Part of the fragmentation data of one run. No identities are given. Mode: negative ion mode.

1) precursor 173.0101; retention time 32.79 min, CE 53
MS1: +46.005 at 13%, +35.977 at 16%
53.043=56 | 71.014=60 | 91.992=100 | 103.901=62 | 112.867=61
121.086=55 | 151.018=71

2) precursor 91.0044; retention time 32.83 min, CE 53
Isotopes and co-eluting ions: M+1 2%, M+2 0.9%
53.361=90 | 57.166=88 | 59.708=100 | 74.354=97 | 79.532=96
86.070=92

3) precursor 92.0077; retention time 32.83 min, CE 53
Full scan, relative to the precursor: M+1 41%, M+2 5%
57.064=100 | 60.488=87 | 62.711=95 | 63.118=87 | 74.355=93
77.861=94 | 85.981=90 | 90.131=88

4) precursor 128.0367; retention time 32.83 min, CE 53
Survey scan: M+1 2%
52.737=12 | 56.510=12 | 58.613=13 | 60.422=13 | 63.802=12
73.063=13 | 128.037=100

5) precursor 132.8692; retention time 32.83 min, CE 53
68.996=100 | 71.014=43 | 72.994=10 | 112.988=12 | 115.005=56
132.869=99

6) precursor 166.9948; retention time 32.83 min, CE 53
50.787=14 | 53.072=16 | 53.716=16 | 68.996=100 | 77.237=16
78.520=16 | 91.992=31 | 130.671=21

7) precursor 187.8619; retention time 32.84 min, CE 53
61.988=100 | 126.011=13 | 128.956=15 | 139.972=17 | 141.870=42
159.880=33 | 169.871=16

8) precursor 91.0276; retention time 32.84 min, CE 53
59.884=92 | 62.824=88 | 82.881=95 | 83.255=100

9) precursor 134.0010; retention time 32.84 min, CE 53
60.063=58 | 71.953=53 | 91.990=96 | 107.038=100

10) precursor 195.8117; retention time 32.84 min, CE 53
55.936=61 | 61.988=80 | 85.979=63 | 91.991=86 | 101.088=60
123.075=72 | 160.843=100

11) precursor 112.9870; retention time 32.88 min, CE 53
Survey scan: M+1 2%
68.996=100 | 112.987=5

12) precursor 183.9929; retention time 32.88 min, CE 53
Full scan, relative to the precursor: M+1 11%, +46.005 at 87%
53.054=3 | 68.996=100 | 69.999=46 | 91.991=6 | 112.987=7
113.990=19

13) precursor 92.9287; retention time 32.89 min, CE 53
64.007=50 | 65.015=100 | 65.999=47 | 67.909=29 | 92.929=69

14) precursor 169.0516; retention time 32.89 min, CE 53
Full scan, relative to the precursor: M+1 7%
78.959=41 | 83.015=100 | 85.030=45 | 91.994=67 | 127.073=38
135.143=40

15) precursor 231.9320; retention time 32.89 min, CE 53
60.075=7 | 61.988=100 | 85.938=7 | 91.987=8 | 91.993=10
99.927=14 | 195.129=9

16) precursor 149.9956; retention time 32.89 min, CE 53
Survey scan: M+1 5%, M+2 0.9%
54.013=59 | 54.955=47 | 57.010=56 | 72.044=60 | 91.991=100
108.022=89

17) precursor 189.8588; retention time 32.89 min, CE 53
51.981=18 | 61.988=100 | 91.992=39 | 103.030=19 | 125.968=21
143.867=34

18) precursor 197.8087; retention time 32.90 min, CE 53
56.039=32 | 61.988=99 | 82.000=38 | 133.005=38 | 162.841=100

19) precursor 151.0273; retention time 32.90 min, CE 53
55.070=58 | 91.993=80 | 104.877=92 | 137.044=64 | 151.027=100

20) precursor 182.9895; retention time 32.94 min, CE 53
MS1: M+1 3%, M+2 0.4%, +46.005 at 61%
68.996=100 | 112.987=26

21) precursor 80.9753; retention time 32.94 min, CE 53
73.146=100

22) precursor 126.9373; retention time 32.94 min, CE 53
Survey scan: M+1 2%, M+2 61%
82.903=9 | 82.947=100 | 85.122=8

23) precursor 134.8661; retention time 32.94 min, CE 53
65.015=13 | 92.026=52 | 99.927=15 | 134.867=100

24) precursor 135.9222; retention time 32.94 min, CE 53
60.108=6 | 61.988=100 | 68.580=6 | 69.593=5

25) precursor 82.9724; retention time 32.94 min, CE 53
79.603=100

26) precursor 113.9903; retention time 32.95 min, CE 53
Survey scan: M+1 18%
50.474=40 | 53.294=37 | 59.186=37 | 60.688=34 | 68.996=100
69.999=44 | 73.508=41 | 89.724=47

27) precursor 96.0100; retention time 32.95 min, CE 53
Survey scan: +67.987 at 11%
50.004=44 | 68.014=100 | 91.991=21 | 96.010=21

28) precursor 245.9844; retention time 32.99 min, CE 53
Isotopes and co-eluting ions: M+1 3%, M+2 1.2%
53.576=1 | 59.458=1 | 61.988=100 | 63.461=1 | 68.996=1
87.652=2 | 87.809=1 | 89.479=1 | 96.345=1 | 215.557=1
217.519=2

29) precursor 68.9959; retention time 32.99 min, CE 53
67.068=100

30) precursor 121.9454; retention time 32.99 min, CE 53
61.988=100 | 95.784=4

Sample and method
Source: Mus musculus
Mass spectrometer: Thermo Q Exactive Orbitrap
Sample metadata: time: 4 h after injection; material: duodenum intestinal content; treatment: vehicle (saline); chromatography: HILIC; Merck SeQuant ZIC-HILIC (150 x 2.1 mm, 5 µm); sample source: Intestinal content
Project: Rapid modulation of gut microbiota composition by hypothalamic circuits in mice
